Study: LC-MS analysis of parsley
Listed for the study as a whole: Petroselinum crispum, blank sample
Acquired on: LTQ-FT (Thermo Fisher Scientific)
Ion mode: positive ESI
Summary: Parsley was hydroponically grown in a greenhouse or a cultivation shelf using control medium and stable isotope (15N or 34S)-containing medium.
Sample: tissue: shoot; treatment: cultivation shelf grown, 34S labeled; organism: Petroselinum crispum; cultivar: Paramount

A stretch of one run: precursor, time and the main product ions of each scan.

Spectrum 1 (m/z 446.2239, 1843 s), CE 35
{"data": [[135.037, 100], [150.152, 3], [260.233, 10], [266.944, 6], [277.916, 3], [296.290, 5], [296.908, 41], [349.091, 4], [388.947, 2], [402.096, 2], [417.106, 4], [428.246, 11], [429.171, 9], [437.225, 2]]}

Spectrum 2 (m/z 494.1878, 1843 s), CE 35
{"data": [[144.909, 9], [162.870, 21], [187.105, 8], [204.933, 14], [229.188, 9], [243.211, 4], [247.005, 15], [265.099, 18], [278.993, 6], [300.370, 3], [300.990, 30], [303.018, 8], [320.317, 7], [321.008, 100], [338.836, 66], [476.189, 8], [476.921, 4]]}

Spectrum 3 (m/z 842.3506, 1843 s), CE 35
{"data": [[290.334, 69], [475.003, 55], [577.310, 77], [610.241, 51], [679.998, 69], [785.321, 100], [824.513, 42]]}

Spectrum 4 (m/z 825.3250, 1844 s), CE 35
{"data": [[348.856, 9], [561.610, 18], [602.130, 10], [683.470, 12], [694.290, 40], [736.016, 11], [754.742, 28], [790.115, 13], [805.452, 22], [808.210, 20], [810.027, 100]]}

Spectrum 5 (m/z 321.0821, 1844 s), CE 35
{"data": [[144.998, 17], [157.066, 19], [157.937, 12], [162.909, 27], [177.065, 61], [179.181, 3], [189.019, 8], [207.254, 2], [219.099, 100], [231.236, 3], [236.233, 3], [273.083, 4], [275.143, 7], [275.958, 3], [284.973, 11], [292.182, 2], [293.291, 3], [302.319, 18], [303.202, 84], [306.878, 7], [311.107, 3], [312.265, 3]]}

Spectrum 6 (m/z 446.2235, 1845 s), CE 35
{"data": [[134.957, 100], [242.305, 3], [260.124, 14], [266.275, 4], [266.912, 9], [296.683, 48], [349.364, 3], [370.883, 3], [411.243, 3], [417.704, 2], [428.147, 3], [428.790, 8]]}

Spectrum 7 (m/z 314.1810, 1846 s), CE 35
{"data": [[134.993, 42], [136.076, 33], [152.892, 2], [156.032, 4], [163.041, 3], [249.230, 4], [255.284, 4], [265.292, 4], [271.176, 6], [273.193, 4], [273.970, 3], [285.925, 2], [287.250, 3], [289.038, 3], [297.313, 100], [298.155, 12]]}

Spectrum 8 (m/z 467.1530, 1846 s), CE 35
{"data": [[223.282, 21], [280.938, 27], [302.188, 18], [311.267, 27], [316.796, 69], [319.063, 29], [320.121, 25], [321.291, 25], [334.766, 38], [337.713, 29], [351.012, 71], [393.421, 21], [406.404, 31], [407.056, 29], [431.365, 21], [448.537, 45], [449.251, 100]]}

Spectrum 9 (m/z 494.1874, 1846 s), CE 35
{"data": [[144.999, 6], [162.935, 26], [186.961, 4], [205.039, 19], [229.274, 4], [235.110, 4], [247.015, 8], [261.076, 3], [265.073, 18], [300.326, 3], [301.077, 40], [303.054, 11], [311.353, 4], [321.083, 62], [338.975, 100], [347.160, 4], [356.270, 4], [365.233, 9], [416.505, 5], [420.449, 4], [448.148, 3], [476.418, 18]]}

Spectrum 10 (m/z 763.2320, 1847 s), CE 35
{"data": [[350.364, 8], [351.132, 100]]}

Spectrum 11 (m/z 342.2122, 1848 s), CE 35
{"data": [[117.033, 2], [135.045, 100]]}

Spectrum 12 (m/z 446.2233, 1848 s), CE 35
{"data": [[135.026, 100], [260.133, 20], [265.866, 2], [266.784, 14], [278.121, 7], [284.075, 3], [295.070, 3], [296.783, 53], [306.264, 4], [320.802, 3], [348.293, 2], [365.184, 3], [383.318, 2], [405.131, 3], [410.504, 2], [422.052, 3], [428.282, 14], [429.192, 2]]}

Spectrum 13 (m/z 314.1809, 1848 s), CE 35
{"data": [[135.007, 47], [136.009, 13], [156.050, 4], [186.932, 4], [191.236, 3], [255.123, 8], [256.100, 7], [269.213, 5], [273.002, 9], [285.153, 10], [297.030, 100], [297.817, 32], [303.379, 26]]}

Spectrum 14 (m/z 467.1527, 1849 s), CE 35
{"data": [[262.139, 12], [287.301, 10], [291.085, 26], [304.102, 13], [308.226, 20], [310.385, 23], [320.235, 34], [329.988, 19], [335.225, 100], [337.138, 20], [351.166, 26], [363.404, 14], [377.310, 15], [386.402, 15], [395.201, 12], [412.232, 32], [413.218, 13], [419.430, 11], [431.239, 21], [437.362, 17], [448.531, 12], [449.284, 46]]}

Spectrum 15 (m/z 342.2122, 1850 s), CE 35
{"data": [[135.005, 100]]}

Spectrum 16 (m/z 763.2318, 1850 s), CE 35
{"data": [[349.165, 2], [350.262, 8], [351.162, 100]]}

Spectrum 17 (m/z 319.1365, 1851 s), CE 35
{"data": [[157.070, 100], [185.046, 8], [300.127, 14], [301.247, 18]]}

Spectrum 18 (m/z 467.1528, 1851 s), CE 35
{"data": [[200.954, 9], [261.251, 20], [291.156, 40], [306.144, 13], [309.950, 30], [319.153, 15], [335.408, 32], [351.242, 23], [357.206, 10], [364.278, 10], [366.749, 11], [369.246, 11], [376.828, 18], [395.279, 15], [415.894, 17], [423.378, 9], [425.717, 22], [448.005, 64], [449.358, 100], [450.313, 14]]}

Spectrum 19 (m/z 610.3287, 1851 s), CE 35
{"data": [[280.254, 39], [283.270, 33], [346.175, 74], [400.231, 21], [402.678, 28], [404.202, 41], [424.282, 33], [430.371, 80], [441.806, 20], [448.097, 93], [478.272, 100], [481.321, 28], [511.069, 34], [520.414, 23], [557.575, 39], [564.448, 39], [570.951, 25], [600.319, 68]]}

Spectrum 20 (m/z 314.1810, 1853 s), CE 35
{"data": [[134.962, 100], [295.932, 7], [296.799, 27]]}

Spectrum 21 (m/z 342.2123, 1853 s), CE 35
{"data": [[135.048, 100]]}

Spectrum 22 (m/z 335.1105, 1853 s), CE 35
{"data": [[172.162, 3], [173.096, 3], [288.687, 5], [289.301, 5], [299.138, 6], [316.067, 6], [317.154, 100], [318.204, 3]]}

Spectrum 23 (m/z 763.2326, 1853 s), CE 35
{"data": [[349.142, 2], [350.352, 9], [351.121, 100]]}

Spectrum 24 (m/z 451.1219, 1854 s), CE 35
{"data": [[275.125, 57], [317.197, 5], [319.274, 100], [320.212, 3], [361.248, 4], [433.382, 3]]}

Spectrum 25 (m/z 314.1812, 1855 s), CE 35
{"data": [[134.929, 100], [295.546, 3], [296.654, 34]]}

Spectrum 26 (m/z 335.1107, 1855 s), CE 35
{"data": [[153.992, 3], [172.180, 4], [173.046, 4], [246.241, 4], [271.121, 2], [272.139, 2], [273.041, 5], [288.343, 4], [289.255, 6], [299.177, 4], [317.258, 100], [318.254, 4]]}

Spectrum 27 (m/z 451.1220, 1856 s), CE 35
{"data": [[275.088, 54], [289.171, 3], [317.174, 6], [319.248, 100], [361.266, 4], [433.262, 6]]}

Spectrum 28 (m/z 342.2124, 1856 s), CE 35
{"data": [[135.021, 100], [135.986, 25], [296.735, 2], [314.336, 7], [315.332, 2], [325.243, 6]]}

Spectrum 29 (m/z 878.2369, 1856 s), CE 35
{"data": [[276.078, 6], [376.130, 4], [378.228, 12], [392.055, 10], [452.185, 33], [465.283, 7], [466.041, 20], [525.445, 12], [526.113, 100], [554.092, 23], [568.046, 6], [605.555, 3], [627.421, 8], [628.121, 15], [641.972, 9], [702.015, 36], [703.146, 13], [729.567, 8], [730.183, 19], [803.001, 4], [804.096, 12], [859.480, 3]]}

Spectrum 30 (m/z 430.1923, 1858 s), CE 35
{"data": [[144.877, 2], [162.854, 7], [236.966, 4], [303.007, 4], [320.242, 6], [320.971, 58], [338.909, 100], [412.068, 2], [412.849, 9]]}

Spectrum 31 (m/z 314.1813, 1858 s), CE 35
{"data": [[135.039, 100], [296.038, 4], [296.770, 31]]}

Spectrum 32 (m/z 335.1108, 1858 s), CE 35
{"data": [[171.968, 4], [273.217, 3], [289.118, 7], [299.114, 5], [317.128, 100], [318.167, 2]]}

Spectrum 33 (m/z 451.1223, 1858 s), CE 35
{"data": [[275.052, 34], [317.154, 5], [319.190, 100]]}

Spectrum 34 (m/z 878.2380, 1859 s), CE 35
{"data": [[276.069, 5], [376.112, 4], [378.024, 7], [392.077, 12], [444.072, 2], [452.163, 36], [465.247, 5], [466.125, 18], [467.350, 3], [526.005, 100], [539.882, 2], [549.870, 2], [554.091, 12], [568.007, 9], [627.103, 5], [628.101, 16], [642.019, 10], [701.808, 45], [703.026, 18], [729.988, 24], [745.573, 3], [803.985, 19]]}

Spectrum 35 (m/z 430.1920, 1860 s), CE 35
{"data": [[145.036, 3], [162.954, 9], [236.931, 5], [302.916, 4], [320.263, 12], [321.011, 67], [338.308, 13], [338.926, 100], [394.747, 3], [412.805, 10]]}

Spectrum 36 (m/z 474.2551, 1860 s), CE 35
{"data": [[135.046, 100], [177.963, 10], [210.110, 5], [212.972, 4], [217.075, 3], [244.151, 5], [246.303, 3], [276.956, 3], [295.169, 5], [296.731, 41], [310.221, 8], [316.061, 3], [327.221, 3], [342.279, 17], [345.020, 4], [377.333, 8], [390.007, 4], [414.345, 9], [429.443, 3], [444.251, 3], [456.353, 5], [457.352, 5]]}

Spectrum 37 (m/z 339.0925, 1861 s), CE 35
{"data": [[126.877, 2], [144.999, 4], [158.940, 7], [162.908, 28], [231.075, 3], [238.190, 3], [249.305, 3], [267.178, 3], [275.978, 3], [284.802, 4], [292.992, 6], [302.843, 9], [317.306, 2], [320.205, 16], [320.992, 100]]}

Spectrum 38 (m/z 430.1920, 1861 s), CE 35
{"data": [[144.941, 2], [162.910, 8], [236.825, 6], [303.117, 3], [320.774, 53], [321.850, 35], [338.252, 9], [338.928, 100], [339.922, 47], [385.207, 6], [394.893, 6], [412.681, 15], [420.908, 2], [421.876, 3]]}

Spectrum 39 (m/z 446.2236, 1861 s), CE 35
{"data": [[135.020, 54], [135.979, 36], [268.089, 4], [278.232, 6], [285.191, 100], [297.076, 10], [298.004, 13], [327.261, 4], [349.333, 8], [387.151, 7], [388.215, 6], [402.750, 5], [409.264, 7], [420.331, 4], [424.896, 3], [428.401, 5], [429.347, 15], [430.019, 8], [432.222, 4], [437.486, 4], [439.011, 12], [440.926, 6]]}

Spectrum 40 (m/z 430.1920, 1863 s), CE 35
{"data": [[162.982, 5], [236.943, 4], [303.037, 3], [320.207, 7], [320.900, 59], [338.902, 100], [394.661, 2], [412.843, 9]]}

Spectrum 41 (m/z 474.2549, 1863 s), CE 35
{"data": [[135.045, 100], [177.991, 6], [181.160, 2], [259.040, 2], [266.842, 16], [295.113, 2], [310.064, 3], [312.237, 3], [342.216, 18], [345.349, 3], [377.374, 2], [414.044, 2], [430.385, 6], [438.311, 4], [456.310, 6]]}

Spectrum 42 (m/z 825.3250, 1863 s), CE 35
{"data": [[315.926, 35], [422.192, 31], [561.327, 54], [562.999, 36], [622.429, 21], [692.662, 100], [693.648, 36], [706.640, 56], [757.970, 19]]}

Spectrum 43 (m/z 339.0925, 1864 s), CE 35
{"data": [[126.889, 5], [144.909, 7], [159.050, 6], [162.887, 31], [176.141, 6], [177.133, 12], [263.061, 3], [267.192, 2], [285.013, 3], [293.144, 16], [294.260, 3], [295.230, 2], [298.046, 3], [303.003, 10], [321.120, 100], [322.178, 5]]}

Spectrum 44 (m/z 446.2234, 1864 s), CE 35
{"data": [[135.025, 93], [135.998, 57], [170.909, 5], [220.910, 3], [248.277, 6], [267.763, 23], [269.203, 4], [275.312, 4], [285.226, 100], [296.795, 9], [297.731, 52], [303.194, 12], [307.269, 4], [334.141, 4], [358.435, 7], [365.844, 5], [381.072, 7], [386.858, 4], [409.208, 6], [411.733, 4], [429.239, 50], [430.101, 4]]}

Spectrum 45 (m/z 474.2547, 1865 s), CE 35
{"data": [[135.015, 100], [178.065, 6], [208.200, 2], [225.057, 2], [241.154, 5], [248.127, 4], [266.786, 23], [296.693, 35], [310.105, 4], [311.350, 4], [322.321, 3], [325.256, 3], [334.253, 3], [342.316, 14], [345.380, 3], [399.202, 4], [418.342, 2], [440.189, 3], [456.260, 8], [457.147, 3], [465.571, 5], [466.416, 3]]}

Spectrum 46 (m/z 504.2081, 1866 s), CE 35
{"data": [[151.979, 6], [170.077, 12], [450.370, 4], [468.328, 16], [486.284, 100]]}

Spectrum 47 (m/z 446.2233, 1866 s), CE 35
{"data": [[134.995, 100], [136.087, 53], [249.120, 5], [266.785, 12], [267.821, 5], [279.090, 5], [285.183, 69], [296.826, 61], [297.956, 26], [301.155, 5], [310.979, 8], [349.206, 18], [357.179, 5], [358.286, 5], [381.027, 12], [382.253, 12], [403.270, 6], [411.146, 5], [424.348, 6], [429.054, 48], [429.922, 10], [437.865, 10]]}

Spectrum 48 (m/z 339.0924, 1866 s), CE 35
{"data": [[145.023, 11], [158.965, 30], [163.008, 47], [177.203, 27], [179.798, 3], [193.082, 3], [249.127, 14], [263.092, 8], [281.248, 5], [283.127, 5], [284.888, 10], [295.219, 14], [297.246, 8], [301.770, 5], [303.229, 13], [310.304, 6], [319.088, 8], [321.341, 100], [322.194, 12], [330.166, 20], [332.810, 13], [337.260, 3]]}

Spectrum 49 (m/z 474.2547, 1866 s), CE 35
{"data": [[134.988, 100], [136.023, 14], [195.850, 4], [242.103, 4], [270.865, 6], [293.260, 4], [295.230, 7], [296.227, 10], [296.851, 8], [297.939, 4], [310.074, 7], [341.655, 8], [343.340, 11], [360.894, 4], [376.818, 8], [405.308, 3], [416.092, 8], [416.980, 4], [431.495, 4], [457.252, 18], [463.074, 4], [465.828, 6]]}

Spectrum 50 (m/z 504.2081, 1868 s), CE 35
{"data": [[152.018, 7], [170.046, 12], [450.350, 4], [468.265, 16], [486.296, 100]]}

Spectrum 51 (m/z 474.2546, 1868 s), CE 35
{"data": [[134.999, 100], [135.956, 15], [233.179, 6], [245.172, 5], [266.842, 13], [269.231, 3], [276.103, 4], [296.840, 30], [305.364, 3], [307.040, 6], [313.114, 3], [325.137, 3], [327.022, 5], [371.910, 7], [405.766, 4], [429.488, 4], [431.211, 29], [432.904, 8], [439.332, 8], [457.237, 21], [460.810, 5], [465.709, 3]]}

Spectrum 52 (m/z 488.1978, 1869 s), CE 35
{"data": [[226.978, 2], [303.290, 2], [357.097, 3], [375.021, 21], [392.917, 35], [393.695, 2], [410.823, 100], [419.158, 2], [469.227, 5], [470.311, 7], [478.393, 5]]}

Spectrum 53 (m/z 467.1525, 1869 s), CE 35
{"data": [[197.236, 68], [211.199, 68], [271.220, 52], [321.316, 80], [344.025, 73], [366.407, 68], [373.203, 100], [377.655, 57], [381.072, 57], [386.691, 79], [395.017, 57], [424.325, 41], [458.900, 63]]}

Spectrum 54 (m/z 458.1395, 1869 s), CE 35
{"data": [[260.211, 5], [422.249, 4], [440.173, 100], [441.269, 25]]}

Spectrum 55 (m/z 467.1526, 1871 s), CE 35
{"data": [[229.972, 30], [241.145, 89], [260.032, 28], [277.255, 24], [301.779, 22], [304.992, 37], [333.949, 24], [334.911, 24], [348.857, 28], [351.065, 22], [361.048, 17], [363.021, 88], [364.262, 15], [377.071, 31], [381.145, 76], [382.029, 24], [400.328, 29], [431.026, 48], [448.804, 100], [449.752, 70], [450.535, 37], [457.714, 42]]}

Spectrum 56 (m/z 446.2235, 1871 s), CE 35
{"data": [[135.044, 100], [152.117, 2], [260.126, 3], [266.974, 3], [278.144, 5], [295.210, 8], [296.758, 37], [302.154, 3], [313.271, 5], [326.080, 2], [326.987, 2], [331.042, 3], [344.382, 2], [356.399, 2], [366.275, 2], [386.845, 10], [428.519, 19], [430.206, 4]]}

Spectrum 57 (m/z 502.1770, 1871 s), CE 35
{"data": [[230.959, 23], [248.929, 14], [261.062, 3], [273.157, 5], [285.108, 3], [290.875, 20], [303.004, 11], [320.851, 9], [326.141, 5], [370.377, 5], [388.970, 22], [406.880, 74], [424.401, 17], [425.005, 100], [484.048, 6]]}

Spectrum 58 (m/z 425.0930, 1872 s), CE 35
{"data": [[182.063, 3], [213.004, 3], [231.123, 5], [232.217, 3], [233.161, 4], [243.762, 3], [245.116, 7], [246.213, 3], [262.131, 100], [263.114, 15], [300.848, 5], [304.226, 4], [313.316, 3], [334.896, 6], [378.339, 4], [379.005, 3], [381.256, 3], [388.440, 3], [389.100, 22], [406.009, 3], [407.204, 80], [415.997, 14]]}

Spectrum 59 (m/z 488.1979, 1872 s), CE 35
{"data": [[229.163, 3], [231.006, 11], [248.936, 5], [284.175, 2], [290.910, 3], [303.092, 8], [306.087, 3], [356.207, 8], [370.100, 3], [374.946, 10], [393.101, 56], [410.251, 10], [410.958, 100], [417.136, 2], [424.225, 4], [441.955, 3], [444.325, 6], [451.061, 2], [457.967, 3], [469.359, 10], [470.349, 24], [479.260, 3]]}

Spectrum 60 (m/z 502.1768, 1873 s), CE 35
{"data": [[231.014, 22], [249.033, 17], [260.824, 2], [273.079, 2], [290.981, 18], [303.005, 13], [320.911, 7], [388.917, 25], [406.428, 12], [407.044, 52], [424.916, 100], [484.338, 4]]}
